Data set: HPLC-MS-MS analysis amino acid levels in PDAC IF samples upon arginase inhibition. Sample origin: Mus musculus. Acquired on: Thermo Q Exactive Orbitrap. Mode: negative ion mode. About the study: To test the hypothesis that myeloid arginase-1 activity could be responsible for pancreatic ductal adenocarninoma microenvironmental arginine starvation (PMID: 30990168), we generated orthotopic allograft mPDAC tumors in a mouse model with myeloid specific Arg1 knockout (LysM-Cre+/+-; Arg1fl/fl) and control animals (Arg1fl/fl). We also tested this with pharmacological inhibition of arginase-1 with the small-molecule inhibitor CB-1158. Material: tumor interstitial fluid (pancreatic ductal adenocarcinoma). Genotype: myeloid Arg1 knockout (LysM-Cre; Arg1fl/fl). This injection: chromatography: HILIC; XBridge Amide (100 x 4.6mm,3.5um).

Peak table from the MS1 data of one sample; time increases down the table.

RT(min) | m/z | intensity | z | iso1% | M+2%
14.43 | 89.0474 | 1.3e5 | - | - | -
14.43 | 89.0148 | 6.6e4 | - | - | -
14.43 | 76.9701 | 1.6e4 | - | - | -
14.43 | 141.0557 | 1.4e4 | - | - | -
14.43 | 150.0561 | 1.3e4 | - | - | -
14.46 | 74.0249 | 3.7e5 | - | - | -
14.46 | 92.0345 | 1.8e5 | - | - | -
14.46 | 127.0013 | 1.0e5 | - | - | -
14.46 | 89.0340 | 7.0e4 | - | - | -
14.46 | 119.0310 | 3.3e4 | - | - | -
14.46 | 125.0005 | 1.6e4 | - | - | -
14.46 | 266.0779 | 1.2e4 | - | - | -
14.48 | 89.0435 | 3.3e4 | - | - | -
14.48 | 89.0064 | 1.7e4 | - | - | -
14.48 | 278.9866 | 1.1e4 | - | - | -
14.51 | 215.0328 | 1.4e4 | - | - | -
14.51 | 178.9838 | 1.2e4 | - | - | -
14.51 | 160.9077 | 1.2e4 | - | - | -
14.56 | 103.0400 | 5.9e5 | - | - | -
14.56 | 75.0089 | 4.9e5 | - | - | -
14.56 | 89.0470 | 1.3e5 | - | - | -
14.56 | 89.0346 | 6.2e4 | - | - | -
14.56 | 156.9855 | 2.2e4 | - | - | -
14.56 | 174.0409 | 1.2e4 | - | - | -
14.59 | 129.0558 | 3.8e5 | - | - | -
14.59 | 89.0153 | 7.1e4 | - | - | -
14.59 | 325.1845 | 1.8e4 | - | - | -
14.61 | 167.0236 | 1.2e4 | - | - | -
14.64 | 89.0218 | 2.3e5 | - | - | -
14.64 | 89.0024 | 1.3e5 | - | - | -
14.64 | 175.9533 | 1.9e4 | - | - | -
14.64 | 258.9570 | 1.6e4 | - | - | -
14.64 | 111.0000 | 1.3e4 | - | - | -
14.64 | 312.8983 | 1.3e4 | - | - | -
14.69 | 105.9603 | 1.6e4 | - | - | -
14.71 | 103.0400 | 6.3e5 | - | - | -
14.71 | 75.0089 | 5.2e5 | - | - | -
14.71 | 111.0200 | 4.9e5 | - | - | -
14.71 | 126.9050 | 4.6e5 | - | - | -
14.71 | 89.0471 | 1.3e5 | - | - | -
14.71 | 122.0248 | 6.9e4 | - | - | -
14.71 | 125.9003 | 5.7e4 | - | - | -
14.71 | 224.7901 | 1.6e4 | - | - | -
14.71 | 234.0983 | 1.3e4 | - | - | -
14.71 | 199.0975 | 1.3e4 | - | - | -
14.74 | 129.0558 | 4.7e5 | - | - | -
14.74 | 114.9363 | 3.6e4 | - | - | -
14.74 | 144.0303 | 1.6e4 | - | - | -
14.74 | 133.0407 | 1.2e4 | - | - | -
14.81 | 119.0409 | 1.5e4 | - | - | -
14.81 | 163.0400 | 1.3e4 | - | - | -
14.84 | 90.0099 | 1.2e4 | - | - | -
14.89 | 390.2944 | 1.4e4 | - | - | -
